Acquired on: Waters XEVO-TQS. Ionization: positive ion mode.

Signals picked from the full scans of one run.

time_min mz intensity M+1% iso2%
3.59 139.706 6.1e6 - -
3.73 140.090 7.1e6 - -
3.83 139.770 5.9e6 - -
3.96 99.295 6.2e6 - -
4.03 118.956 5.7e6 - -
4.04 140.282 6.8e6 - -
4.24 140.218 6.1e6 - -
4.28 116.971 5.8e6 - -
4.61 174.991 6.0e6 - -
4.66 111.527 1.1e7 - -
4.68 98.847 1.0e7 - -
4.68 98.655 8.4e6 - -
4.68 346.027 5.6e6 - -
4.68 94.620 5.4e6 - -
4.70 111.783 2.2e7 - -
4.70 124.656 7.3e6 - -
4.70 174.927 6.2e6 - -
4.70 113.192 5.6e6 - -
4.70 346.091 5.6e6 - -
4.71 124.848 9.1e6 - -
4.71 98.719 8.9e6 - -
4.71 83.860 6.1e6 - -
4.71 120.109 6.1e6 - -
4.71 346.604 5.9e6 - -
4.71 120.173 5.6e6 - -
4.71 84.309 5.3e6 - -
4.73 98.975 1.0e7 - -
4.73 99.103 9.5e6 - -
4.73 98.783 8.7e6 - -
4.75 125.168 1.0e7 - -
4.75 98.911 1.0e7 - -
4.75 347.116 6.8e6 - -
4.75 98.591 6.2e6 - -
4.75 120.045 6.1e6 - -
4.75 84.821 5.3e6 - -
4.76 99.167 9.6e6 - -
4.76 99.039 9.3e6 - -
4.76 98.526 5.8e6 - -
4.76 347.180 5.7e6 - -
4.76 96.029 5.5e6 - -
4.76 97.053 5.4e6 - -
4.78 124.976 1.0e7 - -
4.78 99.231 8.2e6 - -
4.78 99.295 6.1e6 - -
4.78 120.237 6.0e6 - -
4.78 347.244 5.3e6 - -
4.80 96.093 7.1e6 - -
4.80 83.989 6.3e6 - -
4.80 347.052 5.4e6 - -
4.81 125.040 9.3e6 - -
4.81 125.232 8.4e6 - -
4.81 125.296 8.2e6 - -
4.81 346.924 5.8e6 - -
4.81 346.860 5.7e6 - -
4.83 124.784 1.2e7 - -
4.83 125.360 9.0e6 - -
4.83 124.912 8.8e6 - -
4.83 124.720 8.6e6 - -
4.83 119.853 5.6e6 - -
4.85 175.312 5.7e6 - -
4.86 84.181 5.8e6 - -
4.88 125.104 1.0e7 - -
4.93 84.053 6.2e6 - -
4.93 125.424 5.9e6 - -
4.95 406.215 5.5e6 - -
4.98 406.471 6.2e6 - -
4.98 406.279 5.4e6 - -
4.98 406.535 5.4e6 - -
5.00 302.422 7.3e6 - -
5.00 302.294 6.8e6 - -
5.00 406.023 6.8e6 - -
5.00 68.746 6.7e6 - -
5.00 406.087 6.7e6 - -
5.00 406.151 6.2e6 - -
5.00 405.895 5.7e6 - -
5.00 143.420 5.6e6 - -
5.01 112.424 2.0e7 - -
5.01 152.898 8.4e6 - -
5.01 112.488 7.4e6 - -
5.01 152.706 7.1e6 - -
5.01 135.095 5.8e6 - -
5.01 69.194 5.5e6 - -
5.01 95.196 5.4e6 - -
5.03 152.514 1.2e7 - -
5.03 363.956 7.9e6 - -
5.03 134.967 6.5e6 - -
5.03 406.343 6.2e6 - -
5.03 364.020 5.7e6 - -
5.03 385.598 5.6e6 - -
5.03 243.767 5.6e6 - -
5.03 266.179 5.4e6 - -
5.03 113.256 5.4e6 - -
5.05 151.937 5.3e7 - -
5.05 152.001 5.1e7 - -
5.05 152.257 5.0e7 - -
5.05 151.809 4.8e7 - -
5.05 152.450 2.0e7 - -
5.05 153.090 1.0e7 - -
5.05 302.230 9.4e6 - -
5.05 301.974 8.7e6 - -
5.05 386.046 8.1e6 - -
5.05 153.282 8.1e6 - -
5.05 153.154 8.0e6 - -
5.05 302.102 7.9e6 - -
5.05 302.038 7.8e6 - -
5.05 487.145 7.6e6 - -
5.05 301.846 7.3e6 - -
5.05 302.358 7.2e6 - -
5.05 244.087 7.1e6 - -
5.05 487.017 7.0e6 - -
5.05 302.166 6.8e6 - -
5.05 487.209 6.8e6 - -
5.05 487.081 6.7e6 - -
5.05 301.782 6.2e6 - -
5.05 363.828 6.2e6 - -
5.05 95.260 5.9e6 - -
5.05 385.726 5.8e6 - -
5.05 243.703 5.7e6 - -
5.05 143.036 5.7e6 - -
5.05 385.918 5.7e6 - -
5.05 386.238 5.5e6 - -
5.06 152.065 5.5e7 - -
5.06 152.193 5.3e7 - -
5.06 151.873 5.1e7 - -
5.06 111.783 4.1e7 - -
5.06 111.591 3.5e7 - -
5.06 151.553 3.1e7 - -
5.06 112.360 3.1e7 - -
5.06 111.527 2.6e7 - -
5.06 152.770 8.7e6 - -
5.06 486.889 8.2e6 - -
5.06 301.910 8.1e6 - -
5.06 152.578 7.9e6 - -
5.06 243.895 7.0e6 - -
5.06 135.223 7.0e6 - -
5.06 111.463 6.8e6 - -
5.06 95.004 6.7e6 - -
5.06 94.940 6.4e6 - -
5.06 134.710 6.3e6 - -
5.06 363.764 6.3e6 - -
5.06 94.812 6.3e6 - -
5.06 143.100 6.2e6 - -
5.06 385.854 6.1e6 - -
5.06 135.159 6.1e6 - -
5.06 487.401 6.1e6 - -
5.06 243.639 5.9e6 - -
5.06 363.892 5.8e6 - -
5.06 95.068 5.8e6 - -
5.06 134.774 5.6e6 - -
5.08 111.911 5.6e7 - -
5.08 112.232 5.5e7 - -
5.08 112.040 5.3e7 - -
5.08 112.168 5.2e7 - -
5.08 152.129 5.2e7 - -
5.08 111.976 5.0e7 - -
5.08 111.847 4.8e7 - -
5.08 151.745 4.6e7 - -
5.08 151.617 4.5e7 - -
5.08 151.681 4.4e7 - -
5.08 112.296 4.4e7 - -
5.08 111.719 4.2e7 - -
5.08 111.655 3.6e7 - -
5.08 486.953 7.0e6 - -
5.08 486.825 6.9e6 - -
5.08 134.902 6.7e6 - -
5.08 135.031 6.6e6 - -
5.08 244.343 6.4e6 - -
5.08 364.276 6.1e6 - -
5.08 243.831 5.9e6 - -
5.08 112.936 5.8e6 - -
5.08 113.128 5.7e6 - -
5.08 113.000 5.5e6 - -
5.08 364.340 5.4e6 - -
5.10 487.273 9.5e6 - -
5.10 153.026 8.4e6 - -
5.10 487.337 7.9e6 - -
5.10 152.642 7.8e6 - -
5.10 134.838 6.9e6 - -
5.10 143.164 6.7e6 - -
5.10 405.959 6.4e6 - -
5.10 364.212 6.4e6 - -
5.10 244.023 6.0e6 - -
5.10 243.959 6.0e6 - -
5.10 385.982 5.9e6 - -
5.10 142.972 5.7e6 - -
5.11 112.104 4.8e7 - -
5.11 152.386 3.6e7 - -
5.11 152.834 7.9e6 - -
5.11 244.151 6.5e6 - -
5.11 95.132 5.3e6 - -
5.13 152.322 4.4e7 - -
5.13 136.375 2.9e7 - -
5.13 348.396 2.8e7 - -
5.13 151.489 1.5e7 - -
5.13 153.218 1.0e7 - -
5.13 152.962 9.0e6 - -
5.13 135.479 6.7e6 - -
5.13 364.084 6.7e6 - -
5.13 142.908 6.3e6 - -
5.13 363.700 6.3e6 - -
5.13 349.357 5.8e6 - -
5.13 153.346 5.7e6 - -
5.13 174.735 5.6e6 - -
5.15 135.735 4.0e7 - -
5.15 347.820 3.6e7 - -
5.15 347.756 3.3e7 - -
5.15 347.564 2.3e7 - -
5.15 348.460 2.2e7 - -
5.15 348.589 1.1e7 - -
5.15 348.973 6.6e6 - -
5.15 143.228 5.3e6 - -
5.16 136.055 4.8e7 - -
5.16 135.927 4.2e7 - -
5.16 136.183 4.2e7 - -
5.16 135.863 4.2e7 - -
5.16 135.671 4.1e7 - -
5.16 348.268 4.0e7 - -
5.16 348.076 3.9e7 - -
5.16 347.692 3.5e7 - -
5.16 135.543 2.5e7 - -
5.16 348.653 8.6e6 - -
5.16 348.781 8.0e6 - -
5.16 348.845 7.2e6 - -
5.16 348.717 6.7e6 - -
5.18 348.140 4.2e7 - -
5.18 348.204 3.8e7 - -
5.18 347.884 3.7e7 - -
5.18 347.948 3.7e7 - -
5.18 136.311 3.6e7 - -
5.18 348.525 1.3e7 - -
5.18 349.037 7.3e6 - -
5.18 349.229 6.9e6 - -
5.18 136.632 6.6e6 - -
5.18 349.293 6.3e6 - -
5.18 175.120 6.2e6 - -
5.18 349.165 6.0e6 - -
5.20 348.012 4.1e7 - -
5.20 348.332 3.0e7 - -
5.20 347.628 2.8e7 - -
5.20 348.909 7.8e6 - -
5.20 349.101 7.6e6 - -
5.20 136.952 5.9e6 - -
5.21 135.991 4.7e7 - -
5.21 136.119 4.7e7 - -
5.21 136.247 4.4e7 - -
5.21 135.799 4.0e7 - -
5.21 135.607 3.1e7 - -
5.21 347.500 1.2e7 - -
5.21 136.504 9.3e6 - -
5.21 349.421 5.3e6 - -
5.23 174.799 6.5e6 - -
5.23 143.356 6.1e6 - -
5.23 175.184 5.6e6 - -
5.25 136.439 2.0e7 - -
5.26 122.927 5.5e6 - -
5.33 122.863 5.3e6 - -
5.35 175.055 5.7e6 - -
5.76 153.154 8.0e6 - -
5.78 152.962 7.2e6 - -
5.80 153.090 8.3e6 - -
5.80 153.346 7.2e6 - -
5.80 152.834 6.2e6 - -
5.85 137.208 5.4e6 - -
5.86 136.696 5.5e6 - -
5.90 390.528 1.1e7 - -
5.90 390.144 9.9e6 - -
5.90 390.400 9.0e6 - -
5.90 390.336 8.1e6 - -
5.90 389.952 7.7e6 - -
5.90 390.464 6.4e6 - -
5.90 389.760 6.3e6 - -
5.90 389.824 5.9e6 - -
5.90 390.592 5.7e6 - -
5.92 390.080 9.8e6 - -
5.92 390.272 7.8e6 - -
5.92 389.888 7.3e6 - -
5.93 137.272 6.3e6 - -
5.97 136.888 5.4e6 - -
6.00 390.208 7.1e6 - -
6.00 136.760 5.7e6 - -
6.02 137.016 5.5e6 - -
6.03 137.144 5.4e6 - -
6.03 136.632 5.3e6 - -
6.05 137.080 5.5e6 - -
6.20 153.218 6.0e6 - -
6.23 83.220 1.1e7 - -
6.23 82.836 1.0e7 - -
6.23 82.708 8.4e6 - -
6.23 153.410 5.3e6 - -
6.25 100.064 1.8e7 - -
6.25 100.192 1.8e7 - -
6.25 100.128 1.6e7 - -
6.25 99.807 1.3e7 - -
6.25 83.156 1.2e7 - -
6.25 83.092 1.0e7 - -
6.25 83.028 9.3e6 - -
6.25 100.448 8.5e6 - -
6.25 153.282 7.7e6 - -
6.25 83.412 6.8e6 - -
6.27 181.844 5.1e7 - -
6.27 181.780 4.5e7 - -
6.27 181.651 1.9e7 - -
6.27 182.612 1.8e7 - -
6.27 100.256 1.7e7 - -
6.27 99.871 1.5e7 - -
6.27 99.935 1.5e7 - -
6.27 99.743 1.3e7 - -
6.27 82.772 1.0e7 - -
6.27 99.679 1.0e7 - -
6.27 82.964 1.0e7 - -
6.27 182.932 9.0e6 - -
6.27 99.615 8.0e6 - -
6.27 183.509 7.9e6 - -
6.27 153.026 6.3e6 - -
6.28 182.356 6.1e7 - -
6.28 182.036 6.0e7 - -
6.28 182.100 5.9e7 - -
6.28 182.420 5.6e7 - -
6.28 181.972 5.5e7 - -
6.28 99.999 1.7e7 - -
6.28 100.320 1.6e7 - -
6.28 183.316 1.1e7 - -
6.28 100.384 1.1e7 - -
6.28 82.900 1.0e7 - -
6.28 183.060 1.0e7 - -
6.28 182.996 9.2e6 - -
6.28 183.124 9.2e6 - -
6.28 183.445 8.8e6 - -
6.28 182.740 8.3e6 - -
6.28 83.348 8.1e6 - -
6.28 82.644 7.7e6 - -
6.28 82.580 5.9e6 - -
6.30 182.292 6.3e7 - -
6.30 182.228 6.2e7 - -
6.30 181.716 4.2e7 - -
6.30 182.676 1.3e7 - -
6.30 83.284 1.1e7 - -
6.30 183.381 1.0e7 - -
6.30 183.188 9.8e6 - -
6.30 182.804 7.4e6 - -
6.32 181.908 5.5e7 - -
6.32 182.548 3.5e7 - -
6.32 183.252 1.0e7 - -
6.33 182.164 6.3e7 - -
6.33 182.484 5.0e7 - -
6.33 182.868 9.2e6 - -
6.37 139.513 6.2e6 - -
6.38 139.193 1.3e7 - -
6.40 390.016 6.8e6 - -
6.43 138.809 1.4e7 - -
6.43 138.681 1.3e7 - -
6.43 138.745 1.2e7 - -
6.43 139.385 1.1e7 - -
6.45 139.065 1.4e7 - -
6.45 139.129 1.4e7 - -
6.45 138.873 1.3e7 - -
6.47 139.257 1.6e7 - -
6.47 139.001 1.5e7 - -
6.47 139.321 1.4e7 - -
6.47 138.937 1.4e7 - -
6.47 139.449 8.7e6 - -
6.47 138.617 8.7e6 - -
6.47 96.925 5.4e6 - -
6.48 96.989 6.7e6 - -
6.53 135.031 6.2e6 - -
6.57 96.861 7.3e6 - -
6.57 97.246 6.3e6 - -
6.57 283.788 6.0e6 - -
6.58 96.797 5.3e6 - -
6.62 166.923 1.2e7 - -
6.62 167.115 1.2e7 - -
6.62 167.435 9.2e6 - -
6.62 166.730 8.8e6 - -
6.62 97.118 6.5e6 - -
6.63 167.179 1.2e7 - -
6.65 167.371 9.3e6 - -
6.65 166.794 7.7e6 - -
6.65 151.489 6.7e6 - -
6.65 97.053 6.1e6 - -
6.67 167.307 9.6e6 - -
6.67 167.243 9.4e6 - -
6.67 166.859 9.2e6 - -
6.67 167.499 6.8e6 - -
6.67 108.773 5.4e6 - -
6.68 167.051 1.0e7 - -
6.68 166.666 8.3e6 - -
6.68 166.602 5.6e6 - -
6.68 97.182 5.4e6 - -
6.68 134.774 5.3e6 - -
6.75 152.322 1.7e7 - -
6.77 166.987 1.1e7 - -
6.77 152.450 1.0e7 - -
6.77 109.286 6.0e6 - -
6.77 109.158 5.9e6 - -
6.82 152.001 1.9e7 - -
6.82 108.901 6.9e6 - -
6.82 135.159 5.5e6 - -
6.82 134.967 5.4e6 - -
6.90 592.913 6.6e6 - -
6.90 593.617 5.8e6 - -
